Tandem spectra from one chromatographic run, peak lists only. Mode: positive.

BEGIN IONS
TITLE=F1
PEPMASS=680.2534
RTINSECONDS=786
337.102 42
338.105 10
365.134 100
366.137 22
367.142 2
END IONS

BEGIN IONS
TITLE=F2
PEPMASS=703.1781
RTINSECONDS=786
87.039 13
115.072 23
117.087 77
157.119 49
175.129 41
186.120 17
233.171 53
244.161 14
291.215 23
307.264 25
331.208 16
365.135 100
380.246 17
389.254 36
438.784 13
447.294 35
505.332 44
563.376 49
621.419 31
622.416 13
679.464 22
701.535 14
END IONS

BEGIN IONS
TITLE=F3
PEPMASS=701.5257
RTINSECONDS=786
117.087 99
157.120 40
175.130 46
186.120 44
215.139 21
233.173 100
273.184 19
291.210 30
307.266 28
308.265 18
349.256 19
389.249 48
407.302 18
425.313 19
430.909 20
447.284 47
467.314 22
505.334 44
563.375 45
621.417 44
679.461 46
699.562 22
END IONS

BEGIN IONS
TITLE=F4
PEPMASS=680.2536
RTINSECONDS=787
337.102 44
338.106 9
365.134 100
366.137 26
367.138 4
END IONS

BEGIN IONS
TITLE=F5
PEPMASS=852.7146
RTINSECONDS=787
107.081 9
133.083 11
147.041 12
163.074 10
177.114 8
207.098 10
221.128 8
226.949 6
239.145 8
251.128 17
283.260 100
284.263 26
295.164 6
327.288 6
337.101 20
345.239 5
539.445 11
566.423 8
848.661 6
849.696 12
850.687 19
852.707 51
END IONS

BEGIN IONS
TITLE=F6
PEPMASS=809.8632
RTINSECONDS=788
119.048 32
133.082 79
147.045 35
159.116 28
163.073 75
177.104 44
189.087 24
207.101 100
208.108 31
226.952 38
251.126 67
270.979 24
283.263 59
284.263 35
291.228 22
367.242 20
381.235 26
469.281 25
503.400 26
806.649 23
807.616 26
807.683 40
END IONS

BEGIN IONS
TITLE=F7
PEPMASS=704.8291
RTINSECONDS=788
117.087 8
157.118 7
175.129 16
186.120 6
215.140 5
226.948 7
233.172 14
244.160 4
273.185 6
291.214 4
331.207 4
365.133 100
366.136 10
380.242 5
389.250 11
447.292 10
448.297 4
467.309 7
505.330 9
563.374 8
621.417 9
679.459 8
END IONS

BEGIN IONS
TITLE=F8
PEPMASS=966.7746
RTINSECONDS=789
133.085 9
135.113 8
137.120 6
184.885 8
226.946 16
233.175 7
257.007 7
299.235 6
309.276 100
310.287 10
337.101 17
372.986 7
405.003 6
488.766 7
556.871 6
579.471 6
623.505 9
756.072 6
859.568 8
963.706 11
964.700 6
966.781 42
END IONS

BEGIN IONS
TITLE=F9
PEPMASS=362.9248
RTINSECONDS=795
90.975 12
105.029 100
106.031 11
118.117 7
149.019 6
158.961 30
163.070 21
164.075 11
197.077 6
203.125 4
223.100 4
224.104 4
233.091 5
240.120 6
242.884 7
282.107 4
287.121 5
302.135 5
321.175 5
361.167 5
END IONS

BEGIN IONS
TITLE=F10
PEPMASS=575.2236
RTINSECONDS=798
158.963 4
163.071 3
164.916 4
226.936 3
233.075 9
238.900 5
261.107 32
262.114 4
263.168 3
265.258 3
304.892 3
306.898 3
337.102 100
338.106 29
338.179 3
365.134 44
366.135 8
367.130 3
411.827 4
496.538 3
505.313 3
536.117 4
END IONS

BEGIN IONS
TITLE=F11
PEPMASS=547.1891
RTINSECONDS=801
170.934 2
175.129 4
214.912 3
233.074 10
235.848 2
235.921 3
244.919 3
253.052 3
264.867 2
283.959 2
302.032 3
333.833 2
337.103 100
338.106 23
339.106 5
345.179 3
365.136 5
383.086 4
401.693 3
415.059 2
464.192 3
502.170 3
END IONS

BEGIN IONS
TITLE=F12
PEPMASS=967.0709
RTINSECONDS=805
179.067 7
211.170 8
221.133 7
229.113 7
237.145 11
312.183 7
337.114 7
346.201 8
359.220 7
411.239 7
413.839 7
415.351 7
467.226 9
514.468 8
520.206 9
569.291 12
708.915 12
749.338 8
796.674 8
839.458 7
921.297 7
922.002 100
END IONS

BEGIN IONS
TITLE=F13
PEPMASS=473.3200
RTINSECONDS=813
150.005 24
152.005 9
159.009 6
200.060 79
201.059 26
202.061 8
202.080 8
203.048 7
204.054 6
214.061 6
219.064 7
251.939 8
267.115 14
268.117 18
308.968 7
320.771 6
331.212 7
335.173 8
343.205 7
406.227 6
466.802 7
473.318 100
END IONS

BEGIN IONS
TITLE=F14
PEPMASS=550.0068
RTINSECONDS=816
115.955 16
133.967 11
149.981 5
151.980 10
166.937 6
233.074 16
284.026 5
337.104 100
338.106 23
339.110 7
415.042 5
417.077 4
423.447 5
431.284 4
431.994 4
451.481 5
454.679 4
496.818 5
508.972 9
517.982 5
526.995 8
547.036 5
END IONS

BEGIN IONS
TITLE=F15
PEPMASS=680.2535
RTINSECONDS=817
337.102 55
338.104 12
339.115 2
365.134 100
366.140 25
367.141 5
END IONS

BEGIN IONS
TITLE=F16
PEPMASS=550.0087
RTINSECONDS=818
95.009 4
115.956 6
133.965 7
151.971 4
233.075 13
234.080 8
239.097 4
311.062 5
337.105 100
338.104 24
339.108 5
356.860 3
405.026 3
450.459 3
456.760 3
489.973 3
505.479 3
515.531 3
520.031 4
526.991 20
527.486 5
528.014 4
END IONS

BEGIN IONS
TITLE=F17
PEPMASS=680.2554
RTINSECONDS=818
337.103 41
338.104 10
365.135 100
366.138 18
367.141 4
END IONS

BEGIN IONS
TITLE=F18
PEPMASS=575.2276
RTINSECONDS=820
150.058 12
177.018 11
220.072 10
225.037 8
261.106 53
263.018 10
272.878 8
283.047 9
295.915 9
321.121 9
321.213 9
337.102 100
338.105 26
365.134 83
366.140 21
384.926 8
393.804 11
427.804 8
443.223 10
456.906 8
508.757 8
509.762 8
END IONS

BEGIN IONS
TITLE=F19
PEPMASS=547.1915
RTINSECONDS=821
74.926 4
90.945 3
115.957 4
129.976 4
131.972 5
151.982 5
233.078 21
235.156 4
337.103 100
338.105 31
342.978 4
362.287 4
386.869 6
395.773 4
399.064 5
403.948 3
417.763 3
418.098 4
427.195 3
431.721 4
433.470 6
469.776 4
END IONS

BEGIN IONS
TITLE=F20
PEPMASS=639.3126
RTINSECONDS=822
149.069 6
234.935 10
241.053 8
269.141 13
296.931 9
325.197 100
326.204 13
337.065 7
337.103 70
338.106 7
412.917 5
429.278 5
453.741 6
474.739 7
546.712 6
567.024 6
END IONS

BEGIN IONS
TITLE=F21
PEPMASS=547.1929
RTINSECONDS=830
115.948 3
133.966 6
179.004 3
233.078 8
234.084 7
235.003 3
243.080 2
256.769 3
267.016 3
284.865 3
288.910 2
319.025 2
337.103 100
338.110 25
339.118 4
414.057 2
434.123 2
469.036 3
475.103 3
489.780 3
506.777 2
526.000 3
END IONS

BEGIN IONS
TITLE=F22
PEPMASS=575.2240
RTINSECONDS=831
178.906 5
233.073 13
235.956 6
259.774 7
261.106 53
262.125 8
312.863 5
337.100 100
338.110 19
339.113 5
341.355 5
357.229 9
359.024 8
365.133 65
366.141 14
367.371 9
442.087 6
452.896 8
458.897 6
473.311 6
516.024 5
554.263 7
END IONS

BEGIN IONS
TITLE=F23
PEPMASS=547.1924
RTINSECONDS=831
179.002 4
233.079 11
234.080 3
262.116 2
337.101 100
338.106 12
339.120 5
447.063 2
END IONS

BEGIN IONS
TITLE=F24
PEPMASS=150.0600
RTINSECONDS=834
77.031 18
95.043 13
105.030 100
106.031 17
134.091 13
135.096 7
END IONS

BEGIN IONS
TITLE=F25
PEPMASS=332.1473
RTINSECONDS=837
105.029 82
106.034 5
149.056 100
150.061 12
END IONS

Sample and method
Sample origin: Homo sapiens
Instrument: maXis
Study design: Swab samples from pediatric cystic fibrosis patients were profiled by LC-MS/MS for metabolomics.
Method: maXis LC-MS/MS
Clinical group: pediatric cystic fibrosis
Study: Pediatric CF samples
MassIVE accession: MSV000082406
